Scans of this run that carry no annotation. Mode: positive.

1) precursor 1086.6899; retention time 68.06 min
1069.6768   100, 1013.7081   51, 1012.8936   14

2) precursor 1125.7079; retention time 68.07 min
1108.0437   24, 1107.1355   23, 1070.7180   4, 1069.8202   27, 1068.8934   11, 1067.8102   39, 1065.7620   5, 1017.8503   4, 1012.5867   6, 1011.6034   93, 999.8096   7, 956.4722   5, 955.6260   100, 920.1659   4, 912.1112   5, 907.0713   4, 899.5387   24, 843.4736   13, 717.3800   4, 694.9320   5, 636.5330   16, 635.3533   5, 596.6938   4, 474.6936   7, 473.5579   4, 455.3386   5, 357.1702   4, 310.3230   4

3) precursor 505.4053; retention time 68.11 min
497.3451   3, 488.4763   60, 487.5171   100, 476.4941   6, 469.6980   5, 463.4232   4, 459.4094   4, 456.4394   6, 455.5074   31, 453.5063   3, 449.5153   5, 419.3058   4, 409.4805   3, 381.4522   5, 375.3445   3, 359.3744   6, 337.3654   3, 327.3483   4, 261.2491   6, 253.1519   7, 245.2469   5, 241.2740   8, 240.2449   10, 235.2936   7, 203.2280   4, 189.0204   3, 175.1155   4, 151.1588   4

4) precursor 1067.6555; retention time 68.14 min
1011.5878   4, 955.5286   100, 899.4652   79, 843.4025   76, 787.3380   32, 731.2764   7

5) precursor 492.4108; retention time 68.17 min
474.5796   9, 447.3409   100, 282.2675   16, 228.2505   9

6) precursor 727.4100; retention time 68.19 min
710.6426   100, 709.9452   53, 708.8588   13, 692.3314   5, 674.6635   3, 670.8054   5, 653.6768   7, 566.6851   4, 552.5490   10, 551.6105   5, 503.5920   4, 454.4148   13, 426.2669   4, 369.7252   3, 354.1136   3, 353.4019   49, 352.3161   31, 351.3815   66, 342.0389   23, 341.0797   16, 340.0981   24, 335.3896   21, 237.2398   5, 221.2796   5, 181.1946   4

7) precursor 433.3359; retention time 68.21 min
416.4265   28, 415.4235   57, 397.4000   4, 377.1511   29, 323.0072   53, 322.0985   5, 320.9627   72, 318.9781   8, 307.2868   30, 293.1584   38, 289.1639   100, 279.2426   5, 275.1404   90, 274.2827   7, 211.0132   8, 208.9970   11, 149.0926   29, 141.1329   80, 127.1010   53

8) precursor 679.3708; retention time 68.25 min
662.6119   37, 661.6713   100, 661.0110   29, 646.9985   8, 643.5286   10, 623.3401   30, 621.5619   11, 607.7239   19, 567.5159   12, 553.6845   10, 509.6985   6, 508.3451   7, 507.6909   17, 505.4450   9, 493.4670   10, 467.4983   8, 465.5429   30, 451.4521   18, 441.7899   7, 440.3530   7, 437.4329   13, 409.4599   10, 407.8210   9, 367.3147   6, 349.3527   7, 310.2183   8, 309.2851   9, 269.1789   6

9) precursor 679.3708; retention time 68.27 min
663.2498   7, 662.5563   69, 661.6052   100, 660.7335   34, 643.6382   8, 623.4738   31, 607.7008   17, 606.7218   7, 601.4567   8, 591.4410   6, 589.6050   9, 587.7680   9, 577.1385   8, 567.2841   8, 549.5347   8, 509.4799   9, 507.6701   17, 505.3703   7, 493.5244   7, 479.4482   6, 465.4863   37, 451.4761   13, 414.3687   6, 409.4592   7, 407.4082   7, 406.4013   7, 397.3685   7, 184.0359   7

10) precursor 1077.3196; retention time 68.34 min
1060.5524   12, 1059.8833   100, 1059.1367   56, 1056.7145   19, 1044.9464   21, 1042.1882   12, 1041.0538   15, 1030.0649   20, 1026.8455   15, 1022.0000   21, 1020.5248   18, 1018.9657   18, 1016.8948   18, 1004.2653   23, 1002.3862   12, 996.9738   23, 981.9226   26, 918.1072   13, 847.7754   20, 834.2920   29, 693.7821   22, 643.9445   12, 551.3729   13, 535.6483   13, 487.2065   17, 432.6693   15, 420.7022   15, 414.8841   11

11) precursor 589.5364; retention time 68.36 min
572.5806   17, 571.5858   100, 561.6793   5, 554.5278   3, 553.5454   13, 543.5695   9, 531.6008   8, 517.5908   5, 460.4483   4, 407.4222   4, 347.3711   3, 339.3727   7, 333.3626   8, 327.3537   12, 325.3442   12, 310.3434   13, 309.3400   51, 308.2293   10, 307.3652   22, 306.2989   7, 305.2743   35, 263.3191   9, 255.2010   3

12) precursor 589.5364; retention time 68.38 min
580.3639   4, 572.6904   23, 571.6366   100, 561.3124   7, 557.6141   4, 553.7989   5, 545.6119   4, 544.6448   4, 539.6562   4, 531.5256   10, 529.5479   5, 517.5214   7, 505.8775   4, 460.4111   4, 351.2881   4, 333.3633   5, 327.3933   14, 325.3474   13, 323.3513   14, 310.2987   12, 307.3532   12, 305.3429   35, 291.2925   4, 263.2280   6, 253.1493   3

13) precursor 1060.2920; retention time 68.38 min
1060.2948   78, 315.3121   11, 314.3088   100

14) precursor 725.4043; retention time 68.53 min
708.2723   62, 707.0226   9, 351.3337   100, 340.0145   19, 333.3313   27

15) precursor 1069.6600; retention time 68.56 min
1013.5925   3, 957.5352   44, 956.5306   17, 901.4717   67, 900.4677   30, 899.4615   6, 846.4081   4, 845.4088   100, 844.4057   66, 843.4037   12, 789.3449   41, 788.3417   36, 787.3400   7, 733.2819   7, 732.2792   8

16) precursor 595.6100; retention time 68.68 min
595.6136   6, 329.3467   29, 328.3434   55, 327.3401   28, 312.3199   57, 311.3164   100, 310.3115   48, 309.3294   15

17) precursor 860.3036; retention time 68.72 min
860.3097   100, 843.8649   1, 842.8779   1, 842.0223   1, 804.2864   1, 803.4292   2, 799.9197   1, 794.6238   1, 748.2689   1, 692.1682   1, 664.2162   1, 620.1788   1, 608.0317   5, 315.2969   3, 314.3124   14, 268.2827   1

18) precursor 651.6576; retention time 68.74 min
633.6723   8, 632.8875   4, 595.4553   3, 593.6401   100

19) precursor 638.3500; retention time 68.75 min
582.2512   100, 581.2472   15, 526.1881   18, 525.1847   5, 394.0937   3, 393.0897   4, 311.2971   9, 283.2661   10

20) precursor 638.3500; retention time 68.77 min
621.5942   9, 620.8586   9, 619.7133   4, 593.7433   15, 583.2422   4, 582.3203   100, 581.3153   18, 526.2835   3, 311.2797   4, 283.2980   4

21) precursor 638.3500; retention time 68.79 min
621.5773   11, 620.7821   6, 619.6777   4, 594.6343   4, 593.6425   25, 582.3640   100, 581.4680   16, 526.2823   5, 311.3652   5

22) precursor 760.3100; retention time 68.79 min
760.3094   73, 505.1114   3, 431.0916   6, 430.0940   3, 429.0927   4, 417.0389   11, 416.0414   5, 415.0409   7, 361.0299   10, 360.0325   6, 359.0318   11, 357.0714   7, 356.0742   4, 355.0733   8, 343.0191   3, 341.0214   3, 314.3084   30, 301.0622   10, 300.0652   8, 299.0649   21, 283.0514   4, 281.0540   8, 239.0974   7, 225.0453   6, 221.0866   6, 184.0752   100, 167.0572   6, 149.0464   13

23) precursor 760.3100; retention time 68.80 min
742.9764   7, 741.8027   3, 508.0637   5, 505.1537   100, 504.1894   35, 503.1850   40, 431.1376   48, 430.1429   23, 429.1392   32, 417.0626   7, 416.0954   4, 415.1951   5, 357.1017   11, 356.1250   7, 355.0807   11, 343.0457   11, 342.0697   7, 341.0486   16, 314.3577   16, 301.0415   3, 299.0713   5, 283.0457   53, 282.0705   38, 281.0667   94, 267.0548   4, 221.1412   5, 184.0439   40

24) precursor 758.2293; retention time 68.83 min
475.0091   7, 429.0932   13, 415.0412   46, 359.0320   75, 355.0735   40, 344.9801   20, 341.0214   24, 299.0650   100, 285.0129   15, 281.0542   40, 239.0974   28, 225.0452   35, 223.0661   4, 221.0866   31, 184.0753   8, 167.0572   28, 149.0465   57

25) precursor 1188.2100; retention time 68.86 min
1171.7948   26, 1170.9932   29, 1170.0789   54, 1158.2290   20, 1153.1304   32, 1152.2473   19, 1143.4487   14, 1132.7147   36, 1128.3927   48, 1125.4799   16, 1106.7277   15, 1080.5114   17, 1040.1670   14, 979.1859   16, 954.6846   12, 804.9731   23, 776.1707   16, 771.6725   16, 744.6388   15, 724.6935   23, 672.6521   25, 663.5056   11, 595.7660   70, 594.7534   100, 593.6238   45, 565.8552   12, 525.5892   17, 388.4056   11

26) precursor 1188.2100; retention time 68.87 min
1188.2042   81, 1170.9905   38, 1169.9821   20, 1158.9437   9, 1133.3013   21, 1122.7192   14, 1113.8750   8, 1043.9645   14, 1037.4414   17, 967.6376   11, 931.2841   15, 926.1493   15, 923.7948   15, 883.6165   9, 856.0278   9, 804.3352   12, 784.8068   9, 770.8055   10, 710.7245   9, 681.0178   12, 679.7690   9, 630.8016   12, 598.5474   10, 595.6106   39, 594.9130   100, 593.7463   46, 567.9692   12, 361.3881   12

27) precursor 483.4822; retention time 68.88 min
434.8795   64, 343.1845   74, 329.1725   87, 326.9617   58, 284.8258   62, 246.7351   60, 191.1415   60, 111.1184   73, 97.1016   100

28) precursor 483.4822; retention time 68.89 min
483.4867   61, 466.5090   10, 465.5156   100, 411.4510   24, 329.2023   4

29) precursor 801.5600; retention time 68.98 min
686.7500   4, 675.8638   4, 659.3458   4, 484.5077   5, 424.2647   4, 422.3053   4, 422.1950   6, 414.1740   5, 234.9129   4, 219.1766   29, 195.0382   10, 185.0785   18, 184.0752   100, 126.9685   4, 122.0353   4, 108.9654   4

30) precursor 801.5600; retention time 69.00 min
784.5801   16, 783.8789   17, 782.9375   5, 728.5800   9, 616.0530   3, 560.1602   4, 219.1203   100, 203.1046   7, 184.0559   6

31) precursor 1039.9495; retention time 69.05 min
1022.8461   40, 1021.8923   61, 1012.6689   7, 1009.3550   7, 1004.9424   97, 1002.9615   9, 996.1027   10, 994.1169   17, 986.9181   100, 979.9974   6, 963.8016   6, 963.1136   24, 956.4360   11, 922.9822   12, 879.7877   7, 833.9087   7, 801.7094   7, 785.4983   13, 762.5292   9, 757.4352   15, 751.6426   9, 736.8113   13, 708.4524   9, 681.6216   8, 607.6664   9, 419.1967   18, 401.2767   8, 269.2267   11

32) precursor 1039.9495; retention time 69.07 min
1039.9453   76, 1022.9248   15, 1022.0200   45, 1011.6147   6, 1010.8163   9, 1004.8352   46, 996.8138   6, 996.1617   7, 986.9270   100, 984.0302   7, 960.1097   6, 938.1793   5, 891.4451   8, 801.5203   6, 794.7461   12, 785.2971   5, 779.7518   10, 771.4631   8, 762.6952   7, 681.4933   8, 623.6171   7, 607.5138   34, 597.4028   6, 580.7437   7, 555.4381   8, 534.9907   6, 521.5197   7, 390.3515   5

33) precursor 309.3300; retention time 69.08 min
309.3863   1, 309.3297   100, 309.2723   1, 309.2391   1, 309.2060   1, 309.1898   1

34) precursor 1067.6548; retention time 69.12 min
1011.5903   19, 955.5289   100, 899.4651   22, 843.4019   5

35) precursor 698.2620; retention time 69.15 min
369.1250   23, 359.0294   4, 355.0731   13, 313.1163   11, 312.3009   32, 311.2968   39, 299.0645   62, 295.1059   40, 285.0124   4, 281.0539   24, 239.0970   86, 227.0237   4, 225.0448   100, 221.0862   91, 207.0343   3, 167.0570   30, 149.0462   61

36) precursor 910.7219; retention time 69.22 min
893.8088   27, 892.9442   100, 883.4048   9, 880.8851   10, 875.6487   12, 868.8131   11, 863.8422   8, 847.7766   16, 803.6532   9, 757.5919   15, 735.6083   15, 727.4698   10, 672.9440   10, 659.3507   8, 658.6598   14, 641.6206   8, 637.5039   10, 623.5524   12, 604.6252   7, 600.5818   10, 531.2362   9, 521.6923   9, 479.6860   8, 455.4518   10, 452.1473   11, 435.2725   7, 423.4279   24, 367.4381   8

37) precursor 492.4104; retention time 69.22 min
482.8513   11, 445.8832   14, 443.5001   13, 436.1320   23, 419.9167   11, 371.1907   11, 340.4145   12, 304.2139   12, 282.2817   40, 281.2203   13, 247.2434   16, 228.2339   100, 195.0356   15, 192.9322   12, 190.8594   12, 177.1422   11, 125.0480   12, 109.1020   20, 99.0418   12, 95.0863   20

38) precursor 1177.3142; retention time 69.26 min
1160.1555   34, 1159.1592   100, 1140.1338   18, 1128.5989   21, 1120.9905   55, 1119.0652   46, 1112.6150   52, 1068.7499   25, 1004.0422   18, 984.0835   20, 961.0223   25, 960.0059   20, 920.8738   17, 903.9949   21, 863.9514   18, 823.7404   20, 820.1062   22, 791.7228   21, 778.0474   35, 763.7150   32, 749.8358   64, 736.7362   18, 707.8857   20, 580.5215   20, 570.6806   22, 566.8953   19, 555.7565   18, 549.6603   23

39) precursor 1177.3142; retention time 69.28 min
1160.2144   87, 1159.0431   100, 1142.6848   60, 1124.5991   34, 1121.8877   44, 1119.2115   30, 1112.4182   43, 1111.3995   32, 1110.3337   27, 1069.7567   72, 1050.2198   26, 1045.9935   37, 1031.9261   30, 890.0411   28, 879.2358   25, 878.2242   29, 847.9597   26, 764.0055   72, 760.9840   53, 749.7487   61, 735.7446   61, 627.6173   31, 507.6055   55, 493.4312   73, 487.2691   27, 479.5634   51, 423.4855   32, 405.4281   39

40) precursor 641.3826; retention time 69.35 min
624.5902   53, 623.6432   100, 622.7604   28, 605.5761   6, 595.5577   3, 585.4509   6, 584.7026   9, 583.5909   16, 581.4249   5, 571.7111   4, 569.4724   4, 565.6167   4, 515.5856   5, 508.7873   4, 466.5562   6, 452.4835   11, 424.5108   7, 413.6523   4, 389.3334   6, 342.3857   4, 340.2732   6, 337.3996   3, 312.2810   5, 311.2985   8, 284.3423   11, 283.3050   19, 255.1826   4, 195.0019   41

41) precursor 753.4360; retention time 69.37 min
736.4598   31, 735.7234   16, 734.7102   11, 723.4614   4, 379.3362   100, 340.0273   18

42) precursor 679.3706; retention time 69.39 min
662.6304   45, 661.6984   100, 660.7669   17, 643.6863   10, 636.8875   4, 633.8734   11, 623.6184   26, 621.7427   26, 607.5417   19, 605.3873   5, 595.7016   9, 593.6423   5, 584.7270   5, 567.1412   6, 565.4919   6, 548.4557   7, 533.5010   5, 507.4973   15, 493.5611   80, 479.6634   9, 453.2779   5, 450.5301   5, 441.4227   14, 439.5217   10, 437.2455   6, 427.8040   7, 423.4057   11, 396.2516   5

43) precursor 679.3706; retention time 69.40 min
662.5540   33, 661.6981   100, 660.8349   25, 648.9825   6, 643.7130   9, 637.8667   10, 634.7851   6, 623.6190   36, 621.8248   23, 619.5130   14, 607.7328   20, 606.9694   8, 588.7039   8, 567.6768   6, 563.7487   7, 550.6124   8, 546.5349   6, 535.6092   9, 507.7156   15, 493.5410   71, 409.4599   6, 408.3649   8, 397.3753   6, 309.3645   7, 239.2899   6, 223.2230   6, 221.0907   7, 184.0612   6

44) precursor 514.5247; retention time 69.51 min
514.5300   100, 505.5593   6, 498.5778   6, 497.5310   81, 496.4837   50, 495.8111   10, 479.3761   10, 478.4832   15, 465.5539   14, 459.5262   9, 458.7861   5, 456.4509   5, 455.4631   5, 454.5356   11, 453.8398   7, 422.4449   5, 416.5060   5, 406.3757   4, 389.3942   4, 385.1942   4, 383.3024   8, 301.3256   4, 284.1893   4, 283.1028   7, 280.3521   6, 227.2081   4, 158.9197   4, 153.1752   4

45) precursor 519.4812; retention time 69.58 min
503.3446   4, 501.6689   100, 500.9270   14, 490.8109   4, 487.4751   4, 483.5696   14, 476.3589   4, 473.9892   7, 470.5667   6, 469.5300   34, 468.4588   4, 467.5168   8, 463.5583   6, 462.6500   5, 459.5576   5, 432.4776   4, 413.4876   5, 409.4605   5, 345.2554   4, 315.2957   4, 309.3487   3, 283.2763   6, 249.1175   4, 247.2201   4, 245.2654   4, 203.1758   4, 193.1356   4, 111.0999   4

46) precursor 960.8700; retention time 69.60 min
945.7231   5, 943.9858   100, 943.1285   26, 926.0078   42, 900.8309   8, 764.2124   4, 708.1138   19, 676.0126   4, 661.7394   4, 543.7400   4, 369.8442   4, 315.3362   20, 314.3223   50, 309.2869   12, 268.1633   4

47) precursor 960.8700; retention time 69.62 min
946.1865   6, 944.4683   7, 943.8137   100, 942.8168   16, 931.2917   3, 926.0128   52, 925.1344   7, 917.8710   3, 858.8809   5, 846.0328   3, 802.1937   5, 788.7808   3, 776.8165   5, 708.0662   24, 689.8732   5, 665.4562   7, 577.8753   3, 569.3580   6, 544.6294   6, 315.2232   13, 314.2423   68, 309.3040   17, 268.3301   7

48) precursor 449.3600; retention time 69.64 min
433.1577   4, 432.3444   12, 431.4790   51, 430.4028   12, 420.4321   15, 413.4049   7, 403.2501   4, 393.2390   7, 389.4245   5, 375.4007   5, 311.2740   5, 309.2430   46, 308.1415   34, 307.2595   10, 305.2545   5, 291.1239   98, 290.1757   100, 289.1732   42, 235.2523   6, 166.9269   6, 151.0029   5, 150.0544   4, 143.0562   14, 142.1104   60, 141.0986   87, 100.1355   13, 99.0962   26, 86.0707   15

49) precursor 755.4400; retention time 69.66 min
738.4514   86, 737.8014   31, 736.7300   14, 709.8107   3, 699.6642   4, 657.4949   3, 614.7087   5, 580.6821   8, 535.5631   4, 524.6856   4, 515.7228   3, 512.6528   4, 482.3240   9, 379.4503   100, 363.4472   27, 362.3962   24, 361.3770   33, 341.8831   7, 341.0191   7, 340.0668   13, 259.0918   4

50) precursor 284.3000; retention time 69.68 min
267.2678   100, 266.2849   49, 256.2597   19, 249.2536   56, 248.2269   22, 247.2956   9, 226.2830   3, 186.1949   4, 158.1951   16, 152.1791   4, 150.1491   3, 142.1393   4, 111.0793   3

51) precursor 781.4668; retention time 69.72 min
764.6440   37, 763.7823   43, 762.8550   16, 746.7703   17, 745.7736   7, 725.6658   15, 723.3892   5, 721.6212   3, 640.6280   3, 587.7025   5, 536.6122   6, 521.7429   6, 510.6219   6, 509.3455   5, 508.5549   12, 495.4769   4, 494.5138   5, 482.5808   4, 480.5449   5, 437.3238   5, 424.4687   4, 409.4590   3, 407.4236   100, 395.4158   3, 389.4489   48, 382.4514   4, 367.3333   6, 339.8573   19

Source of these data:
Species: Mus musculus
MS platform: LTQ Orbitrap Velos
Study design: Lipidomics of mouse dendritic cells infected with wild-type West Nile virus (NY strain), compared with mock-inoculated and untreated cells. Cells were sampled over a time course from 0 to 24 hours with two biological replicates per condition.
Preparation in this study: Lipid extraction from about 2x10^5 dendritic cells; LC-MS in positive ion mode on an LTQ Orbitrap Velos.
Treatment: untreated
Time: 0 h
Material: dendritic cells
Method: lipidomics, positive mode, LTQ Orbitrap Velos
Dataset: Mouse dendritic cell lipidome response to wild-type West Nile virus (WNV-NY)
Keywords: omics, proteomics, West Nile virus
